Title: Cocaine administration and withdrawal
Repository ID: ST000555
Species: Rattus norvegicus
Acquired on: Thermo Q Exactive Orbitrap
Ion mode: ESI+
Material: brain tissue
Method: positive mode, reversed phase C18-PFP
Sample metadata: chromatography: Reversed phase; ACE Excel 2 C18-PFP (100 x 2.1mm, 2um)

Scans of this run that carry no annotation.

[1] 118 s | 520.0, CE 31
196.1 999
358.0 159

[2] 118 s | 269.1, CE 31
206.1 147
223.1 292
252.0 999
253.1 37

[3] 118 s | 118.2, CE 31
72.1 999

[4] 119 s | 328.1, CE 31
310.1 999

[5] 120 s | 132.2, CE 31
86.3 999

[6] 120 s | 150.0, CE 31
104.2 29
121.0 220
122.2 22
131.1 47
132.9 999

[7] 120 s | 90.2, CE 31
61.2 223
62.1 543
71.0 34
72.0 999
73.1 75

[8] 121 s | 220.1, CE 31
72.1 21
90.1 402
116.0 42
174.2 38
184.1 258
202.1 999

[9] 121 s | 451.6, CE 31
156.1 311
157.2 368
185.1 999
249.2 135
271.3 86
275.3 92
277.1 240
280.1 88
337.5 98
348.0 99
399.2 88
405.5 360
415.4 96
442.3 510

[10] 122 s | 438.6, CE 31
152.3 270
223.2 931
338.2 233
363.2 353
378.4 218
379.3 445
420.0 889
421.1 999
422.1 222
423.0 347
426.6 255
428.6 249
429.5 395
430.5 313

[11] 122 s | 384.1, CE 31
252.1 999
253.1 44

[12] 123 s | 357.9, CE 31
137.1 38
154.1 27
196.1 999
269.1 55
311.4 34
340.1 305
341.1 32

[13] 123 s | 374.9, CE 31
157.2 72
185.0 75
207.2 56
235.1 56
298.9 150
300.2 46
330.9 65
332.0 53
336.3 66
340.1 541
355.6 65
356.9 468
358.0 999
364.5 57

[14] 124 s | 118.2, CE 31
72.1 999

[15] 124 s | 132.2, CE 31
86.1 999

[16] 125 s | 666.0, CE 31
397.2 157
425.1 430
443.2 211
482.2 318
500.3 126
541.3 197
555.5 623
580.2 529
594.4 266
618.5 284
622.8 251
623.4 162
650.7 999
657.1 151

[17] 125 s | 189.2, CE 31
132.2 175
143.1 999
171.0 558

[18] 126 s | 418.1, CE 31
384.3 51
387.8 22
400.1 999
401.0 37
407.0 77

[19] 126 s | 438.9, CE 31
135.1 37
152.1 261
153.1 28
194.2 27
223.1 999
224.1 114
355.8 39

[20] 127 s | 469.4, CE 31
157.2 796
158.2 79
185.1 999
186.0 110
235.1 56
256.1 162
257.2 67
405.5 52
419.0 84
423.3 54
448.2 72
450.1 89
451.4 228
454.1 153

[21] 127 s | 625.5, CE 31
256.2 59
275.1 52
391.1 70
419.1 123
503.5 569
504.4 105
532.2 68
540.4 146
564.0 999
572.0 195
579.6 114
607.4 164
608.1 143
609.9 84

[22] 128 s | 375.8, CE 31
156.3 189
157.2 999
185.0 860
207.1 318
235.0 574
252.9 280
271.5 110
280.3 183
330.8 133
334.8 122
336.3 394
340.3 127
358.0 209
364.8 118

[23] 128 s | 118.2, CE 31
72.1 999

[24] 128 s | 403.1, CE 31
315.2 268
316.3 21
357.2 999
358.2 92
361.2 24
368.0 25
385.0 93
386.1 113

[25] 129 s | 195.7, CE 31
70.1 77
121.1 24
137.1 457
154.1 999
164.0 543
177.1 36
178.1 59
179.0 77

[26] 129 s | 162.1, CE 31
102.2 136
105.1 170
116.1 153
117.2 588
119.1 138
121.2 126
129.1 142
130.0 415
132.0 206
133.2 175
143.0 340
144.1 492
145.0 999
162.2 495

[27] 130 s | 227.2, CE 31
100.1 62
117.1 21
209.1 999
210.2 45

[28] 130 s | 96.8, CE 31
55.1 522
67.2 55
69.1 783
79.1 999

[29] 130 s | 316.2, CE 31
270.1 999
271.1 127

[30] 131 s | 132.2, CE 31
86.2 999

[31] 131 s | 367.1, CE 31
229.2 129
271.2 36
331.1 109
349.1 999

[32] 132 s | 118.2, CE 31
72.1 999

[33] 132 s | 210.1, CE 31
191.2 316
192.1 999
193.1 457

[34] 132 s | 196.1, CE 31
137.1 429
154.0 999
164.0 22
179.1 62

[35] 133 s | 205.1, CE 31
188.1 999

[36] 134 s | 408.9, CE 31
146.1 21
188.1 281
205.1 999

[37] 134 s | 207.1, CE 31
189.1 999
190.2 142

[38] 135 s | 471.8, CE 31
135.1 28
152.1 293
176.1 28
205.2 25
223.1 999
224.1 114
267.1 304
354.1 33
396.1 30
405.3 41
453.1 64
454.2 65
455.0 23
459.8 43

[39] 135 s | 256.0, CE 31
239.1 999

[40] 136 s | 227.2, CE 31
100.1 49
209.2 999
210.2 23

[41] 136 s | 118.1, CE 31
72.2 999

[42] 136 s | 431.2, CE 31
157.1 59
175.1 39
203.1 137
317.2 39
335.8 142
343.0 36
344.8 103
349.7 101
350.4 46
358.8 95
402.0 43
413.3 97
414.5 220
419.2 999

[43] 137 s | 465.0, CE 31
161.1 35
189.1 101
317.2 31
395.3 51
396.0 43
400.4 41
402.0 37
409.4 56
438.1 57
444.3 999
446.3 43
447.0 40
452.9 268
457.1 28

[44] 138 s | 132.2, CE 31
86.3 999

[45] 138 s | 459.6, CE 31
156.2 443
358.4 47
368.1 482
377.2 107
412.2 122
413.2 71
427.1 169
427.8 46
438.5 64
439.3 53
443.2 369
445.3 118
446.1 417
450.6 999

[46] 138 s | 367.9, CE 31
235.9 61
269.0 81
303.7 90
332.1 23
349.2 21
350.1 124
353.4 999
354.4 42
356.5 32

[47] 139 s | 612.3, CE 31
451.3 70
490.2 168
508.3 200
526.4 104
550.3 74
551.4 74
554.5 116
556.5 156
560.5 135
569.5 295
574.7 999
594.4 284
600.4 662
601.6 86

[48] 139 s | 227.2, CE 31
100.1 46
209.2 999

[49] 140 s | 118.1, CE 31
72.1 999

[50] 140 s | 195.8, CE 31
154.2 41
163.9 999
167.2 22
177.1 46
178.1 49

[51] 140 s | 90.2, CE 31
58.7 24
60.5 83
61.3 198
62.1 624
72.0 999
73.2 42

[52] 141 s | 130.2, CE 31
57.2 151
74.1 999
75.2 38
130.1 453

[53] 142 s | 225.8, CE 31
105.1 513
147.1 244
165.2 428
166.0 525
169.2 477
179.1 275
181.1 261
182.1 307
183.1 270
193.1 339
197.0 791
207.2 999
208.1 888
209.2 958

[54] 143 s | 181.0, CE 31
121.2 28
123.0 43
132.2 38
133.1 557
134.1 999
135.2 279
138.1 34
149.0 651
152.1 48
153.0 28
161.0 25
162.1 79
163.1 226
164.2 49

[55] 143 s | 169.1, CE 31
95.2 36
107.2 97
109.2 74
123.1 169
124.2 61
125.1 45
126.1 43
127.2 39
137.0 402
140.1 69
141.1 678
150.2 186
151.1 999
152.0 118

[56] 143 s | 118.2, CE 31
72.1 999

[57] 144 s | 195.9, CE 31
153.1 28
154.1 30
163.9 999
167.2 21
177.1 43
178.1 52
179.1 53

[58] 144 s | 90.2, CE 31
58.9 67
60.4 45
61.3 242
62.1 650
72.1 999
73.0 68
90.1 48

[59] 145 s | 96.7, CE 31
55.1 260
67.1 119
68.1 40
69.1 773
79.1 999

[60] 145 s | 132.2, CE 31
86.1 999

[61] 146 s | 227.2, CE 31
100.2 65
117.2 21
209.2 999
210.2 31

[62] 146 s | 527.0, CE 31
156.2 32
377.2 24
423.5 62
441.1 28
449.2 21
475.1 56
481.1 47
483.9 66
490.2 64
491.3 21
506.9 27
508.4 45
514.9 999

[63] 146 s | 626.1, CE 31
249.2 28
267.2 42
284.2 28
306.2 48
325.2 35
363.2 69
462.2 31
480.2 715
481.3 125
542.0 49
575.3 999
576.3 263
577.4 37
617.0 274

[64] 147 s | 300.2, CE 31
283.2 999

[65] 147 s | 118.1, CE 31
72.1 999

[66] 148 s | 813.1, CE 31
758.7 894
771.9 231
776.3 999
777.7 178
778.7 172
782.9 396
783.7 632
784.8 252
788.0 328
793.1 148
797.5 473
799.8 151
800.8 188
801.8 293

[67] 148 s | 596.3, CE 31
403.8 43
438.4 25
443.4 33
452.4 124
460.6 999
487.9 443
488.8 47
492.7 73
493.4 52
501.8 555
502.5 248
503.5 26
525.9 183
583.2 36

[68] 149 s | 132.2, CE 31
86.1 999

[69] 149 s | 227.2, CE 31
100.1 50
209.2 999

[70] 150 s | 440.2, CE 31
135.2 35
152.1 350
153.2 22
194.2 22
223.1 999
224.1 85
267.1 21

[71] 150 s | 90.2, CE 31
58.1 46
59.1 28
60.7 58
61.5 242
62.1 623
72.1 999
73.1 51

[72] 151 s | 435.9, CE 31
157.2 46
203.1 129
317.3 55
342.9 162
351.8 98
356.8 120
362.7 41
365.9 47
409.0 62
417.8 73
418.5 41
421.3 133
422.0 38
423.9 999

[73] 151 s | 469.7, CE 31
161.1 44
189.1 112
286.1 36
317.1 31
402.3 60
407.2 43
407.9 22
416.2 30
442.7 36
446.2 45
448.9 999
451.4 22
457.6 318

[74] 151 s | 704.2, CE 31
317.2 200
446.2 232
543.5 185
552.1 999
575.4 262
609.4 160
610.1 197
629.0 356
638.2 718
647.1 477
681.7 297
685.6 454
694.5 835
695.1 629

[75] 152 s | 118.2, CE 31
72.1 999

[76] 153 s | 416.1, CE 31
343.1 43
399.0 999

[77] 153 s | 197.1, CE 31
124.1 48
151.2 83
164.0 42
169.1 74
178.2 125
179.0 999

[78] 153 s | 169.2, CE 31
150.1 36
151.1 999
152.1 124

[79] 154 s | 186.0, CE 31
110.1 947
111.2 98
120.0 47
126.1 75
138.2 50
139.1 155
140.2 134
142.9 100
157.0 159
158.1 117
167.1 677
168.2 337
169.2 999
170.1 222

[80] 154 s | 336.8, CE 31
187.4 42
212.2 56
265.4 43
272.4 45
278.2 200
293.2 85
294.3 144
295.2 999
308.1 72
309.2 107
310.2 133
318.2 109
319.1 173
320.1 103

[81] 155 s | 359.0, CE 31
190.1 845
191.1 999
192.0 24
194.2 41
328.2 48
329.1 124
330.2 92
340.2 44
341.2 280
342.2 180
348.2 21
359.2 49

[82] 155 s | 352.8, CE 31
123.2 238
162.2 172
202.1 229
214.1 222
215.1 172
216.2 263
294.0 626
295.2 151
310.6 157
311.3 999
324.2 166
333.2 119
334.1 208
335.1 298

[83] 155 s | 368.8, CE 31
110.2 23
184.2 70
185.2 999
281.1 32
295.3 26
324.2 92
325.1 34
339.3 32
340.0 23
341.2 152
350.3 38
351.3 25
353.3 42
360.1 50

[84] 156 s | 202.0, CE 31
129.0 60
132.2 29
142.2 133
143.3 46
155.2 32
156.1 66
157.1 22
159.1 999
160.2 111
183.2 139
184.2 331
185.2 131

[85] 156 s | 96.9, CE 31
55.2 218
68.2 94
69.1 999
79.2 686
80.3 70
81.2 38
96.6 128

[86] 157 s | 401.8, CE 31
268.1 128
283.2 277
286.1 90
356.0 148
357.1 281
358.3 186
360.2 550
372.9 195
374.1 141
379.5 92
383.2 147
384.1 349
385.1 999
390.7 210

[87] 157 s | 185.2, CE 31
109.2 96
110.1 999
157.0 21
166.0 24
167.1 312

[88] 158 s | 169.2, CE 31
150.2 137
151.1 999
152.1 25

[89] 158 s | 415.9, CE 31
326.7 46
329.3 100
338.1 102
355.3 233
356.0 999
357.1 75
370.6 66
385.2 73
386.1 58
397.1 468
398.2 683
399.1 448
403.2 70
406.3 110

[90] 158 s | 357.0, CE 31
340.1 999

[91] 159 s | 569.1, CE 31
176.2 39
206.1 30
223.1 999
224.2 118
405.6 31
447.2 61
510.8 162
511.6 41
516.7 116
517.4 36
535.9 91
546.3 50
548.3 27
557.0 128
